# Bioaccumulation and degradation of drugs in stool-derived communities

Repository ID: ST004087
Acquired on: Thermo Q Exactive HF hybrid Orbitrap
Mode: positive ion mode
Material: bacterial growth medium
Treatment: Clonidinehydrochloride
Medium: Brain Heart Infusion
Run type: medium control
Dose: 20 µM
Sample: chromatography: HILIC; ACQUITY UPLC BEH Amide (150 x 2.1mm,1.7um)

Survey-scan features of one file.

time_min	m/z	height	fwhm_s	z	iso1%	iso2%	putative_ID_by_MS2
2.73	491.217	7.1e6	2	1	22	-	C20H35N4O8S+
2.73	346.055	6.9e6	2	1	13	-
2.73	813.435	5.4e6	2	1	43	14
2.73	265.122	5.3e6	2	-	-	-
2.74	366.214	1.9e8	3	1	18	2
2.74	76.040	2.2e7	2	1	3	-
2.74	243.145	1.2e7	2	1	12	-	C10H19N4O3+
2.74	175.108	9.6e6	2	-	-	-	C7H15N2O3+
2.74	545.293	6.3e6	2	1	26	5	C23H41N6O9+
2.75	582.325	3.2e7	2	1	31	6	C26H44N7O8+
2.75	262.140	1.9e7	2	1	11	-	C10H20N3O5+
2.75	266.186	4.9e6	2	1	17	-
2.76	230.114	1.9e8	2	1	11	1
2.76	245.113	2.5e7	2	1	12	-
2.76	560.293	9.7e6	2	1	29	5	C24H42N5O10+
2.76	90.055	8.6e6	5	-	-	-
2.76	657.273	7.3e6	2	1	28	7
2.76	191.103	1.2e7	2	1	9	-
2.76	748.370	1.0e7	2	1	40	12
2.76	508.288	7.4e6	2	1	27	-	C23H38N7O6+
2.77	286.151	1.6e7	2	1	12	-	C11H20N5O4+
2.77	156.150	1.5e7	2	1	8	-	C8H18N3+
2.77	266.123	5.8e6	6	-	-	-	C10H20NO7+
2.77	272.135	4.8e6	2	-	-	-
2.78	166.053	1.1e8	2	1	5	4	Methionine sulfoxide, C5H11NO3S [M+H]+
2.78	267.109	2.4e7	2	1	13	-
2.78	347.193	1.9e7	2	1	13	-
2.78	218.125	6.2e6	2	1	7	-
2.78	232.129	5.6e6	2	1	7	-
2.78	64.527	5.1e6	1	-	-	-
2.78	79.022	6.9e6	2	-	-	-
2.78	348.070	6.5e6	2	1	11	-
2.78	387.271	6.5e6	2	1	17	-
2.79	147.076	2.3e7	2	1	5	-	C5H11N2O3+
2.79	515.213	1.6e7	2	1	19	-	C16H41N2O12P2+
2.79	64.528	1.1e7	2	-	-	-
2.79	203.103	1.0e7	3	1	8	-
2.79	322.187	1.0e7	3	1	15	-
2.79	280.092	7.2e6	2	-	-	-
2.80	258.110	1.4e9	2	1	9	1
2.80	64.527	1.6e7	2	-	-	-
2.80	104.107	1.1e7	2	1	6	-	C5H14NO+
2.80	60.045	9.0e6	1	-	-	-
2.80	355.197	8.9e6	3	1	15	-
2.80	515.247	7.2e6	2	1	18	-
2.80	106.050	1.0e8	2	1	3	1	C3H7NO3 [M+H]+
2.80	501.232	8.8e6	2	-	-	-
2.80	517.300	7.0e6	2	1	25	-
2.80	88.040	6.8e6	2	-	-	-
2.80	190.119	5.2e6	3	-	-	-
2.81	244.129	8.9e7	2	1	11	1	C10H18N3O4+
2.81	269.161	2.5e7	3	1	11	-
2.81	255.145	2.2e7	2	1	10	-	C11H19N4O3+
2.81	294.181	2.1e7	3	1	14	-
2.81	182.092	9.7e6	2	1	9	-	C8H12N3O2+
2.81	501.266	8.1e6	2	1	27	-
2.81	231.145	5.1e6	2	1	14	-
2.82	260.197	7.5e7	3	1	13	-	C12H26N3O3+
2.82	288.203	6.4e7	5	1	12	1
2.82	568.837	2.8e7	2	2	60	-
2.82	133.061	1.2e8	2	1	4	1
2.82	87.056	6.6e6	2	-	-	-
2.82	116.034	4.8e6	2	-	-	-
2.83	148.060	4.1e8	2	1	6	1	C5H10NO4+
2.83	130.050	5.8e7	2	1	5	-
2.83	229.130	4.0e7	2	1	10	-	C9H17N4O3+
2.83	260.124	3.1e7	2	1	11	-	C10H18N3O5+
2.83	84.045	2.7e7	2	1	5	-
2.83	102.055	1.3e7	2	1	4	-
2.83	176.103	1.2e7	2	-	-	-	Citrulline, C6H13N3O3 [M+H]+
2.83	221.113	7.1e6	2	1	11	-
2.84	397.219	5.0e7	2	1	18	2	C17H29N6O5+
2.84	230.114	3.5e7	2	-	-	-
2.84	216.063	3.0e7	2	1	5	-
2.84	219.098	1.3e7	4	1	7	-
2.84	345.225	1.1e7	2	1	14	-
2.85	395.167	5.8e6	2	1	15	-	C16H23N6O6+
2.85	525.340	5.9e7	3	1	26	5	C25H45N6O6+
2.85	203.150	2.2e7	2	1	9	-
2.85	361.172	1.8e7	2	1	15	-
2.85	345.250	5.7e6	2	1	20	-
2.85	331.234	5.3e6	5	1	15	-
2.85	552.230	4.8e6	2	1	27	-
2.86	263.173	1.4e7	3	2	25	-
2.86	177.087	1.3e7	4	1	7	-
2.86	118.086	1.1e7	15	-	-	-
2.86	237.090	6.4e6	2	-	-	-	C8H17N2O4S+
2.87	317.218	1.0e7	3	1	14	-
2.87	168.077	6.8e6	2	1	9	-
2.87	86.097	5.9e6	12	-	-	-
2.87	417.246	4.9e6	3	1	17	-
2.87	361.245	4.8e6	4	1	20	-
2.87	184.073	3.3e7	2	1	5	-	Phosphocholine, C5H15NO4P [M]+
2.87	218.114	1.9e7	2	1	9	-
2.87	360.150	1.8e7	2	1	13	-
2.87	526.262	7.7e6	2	1	25	-	C22H36N7O8+
2.87	375.206	7.3e6	2	1	19	-
2.87	249.108	6.7e6	2	1	11	-
2.87	306.159	6.0e6	2	1	12	-
2.87	206.152	5.6e6	2	2	18	-
